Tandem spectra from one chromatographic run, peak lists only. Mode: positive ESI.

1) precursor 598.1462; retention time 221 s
{"ms2": [[317.0471,1.00],[323.0557,0.46],[318.0511,0.37],[341.0678,0.36],[213.1118,0.36],[319.0432,0.34],[301.0683,0.27],[462.1462,0.21],[466.0862,0.21],[279.0894,0.20]]}

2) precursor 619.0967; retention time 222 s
{"ms2": [[279.0925,1.00],[204.0399,0.29],[339.1164,0.25],[341.0638,0.23],[539.9954,0.22],[602.1309,0.22],[280.0926,0.21],[525.1274,0.18],[343.0644,0.17],[371.0656,0.16]]}

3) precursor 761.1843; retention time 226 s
{"ms2": [[371.0680,1.00],[483.0998,0.63],[501.1119,0.43],[631.1461,0.32],[279.0880,0.29],[632.1455,0.26],[353.0592,0.26],[761.1818,0.25],[613.1276,0.24],[335.0435,0.22]]}

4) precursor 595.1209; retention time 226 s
{"ms2": [[317.0461,1.00],[319.0382,0.17],[320.0532,0.11],[371.0664,0.08],[483.1051,0.06],[279.0973,0.06],[426.0781,0.06],[229.9423,0.06],[499.0476,0.06],[510.1713,0.06]]}

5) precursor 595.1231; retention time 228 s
{"ms2": [[317.0464,1.00],[318.0506,0.23],[319.0441,0.13],[320.0393,0.10],[371.0663,0.09],[280.0801,0.08],[195.0328,0.07],[213.1156,0.06],[317.1015,0.06],[178.0061,0.06]]}

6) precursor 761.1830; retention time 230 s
{"ms2": [[483.1000,1.00],[371.0681,0.89],[631.1387,0.67],[613.1303,0.57],[501.1111,0.39],[279.0883,0.34],[372.0714,0.30],[335.0480,0.30],[353.0573,0.29],[484.1038,0.26]]}

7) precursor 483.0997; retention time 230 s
{"ms2": [[371.0672,1.00],[483.0991,0.75],[335.0472,0.48],[353.0570,0.47],[372.0699,0.23],[204.0443,0.19],[456.1079,0.18],[279.0908,0.17],[455.1070,0.17],[465.0861,0.15]]}

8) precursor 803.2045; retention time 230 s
{"ms2": [[525.1215,1.00],[279.0899,0.47],[371.0697,0.34],[280.0897,0.31],[526.1247,0.29],[509.0784,0.28],[499.1366,0.28],[379.0271,0.27],[372.0867,0.25],[239.0853,0.24]]}

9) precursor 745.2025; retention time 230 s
{"ms2": [[597.1555,1.00],[279.0920,0.80],[204.0417,0.35],[355.0882,0.33],[339.0674,0.32],[598.1521,0.28],[467.1321,0.26],[485.1322,0.24],[599.1497,0.21],[483.1037,0.19]]}

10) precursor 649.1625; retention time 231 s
{"ms2": [[483.1010,1.00],[371.0685,0.86],[501.1104,0.64],[335.0482,0.41],[484.0998,0.40],[502.1170,0.23],[372.0715,0.23],[485.1130,0.15],[156.0113,0.15],[613.0844,0.14]]}

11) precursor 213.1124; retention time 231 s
{"ms2": [[211.1433,1.00],[213.1117,0.87],[183.1493,0.26],[154.0715,0.23],[196.0872,0.21],[138.1322,0.19],[197.1121,0.19],[155.1566,0.18],[155.0839,0.17],[197.0843,0.17]]}

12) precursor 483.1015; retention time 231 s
{"ms2": [[371.0698,1.00],[483.0979,0.52],[335.0454,0.36],[372.0783,0.23],[353.0565,0.22],[317.0363,0.22],[389.0809,0.21],[465.0964,0.17],[204.0398,0.17],[373.0748,0.15]]}

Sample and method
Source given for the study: mixed oral bacterial isolates
Acquired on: maXis
Sample: material: biofilm extract
Project: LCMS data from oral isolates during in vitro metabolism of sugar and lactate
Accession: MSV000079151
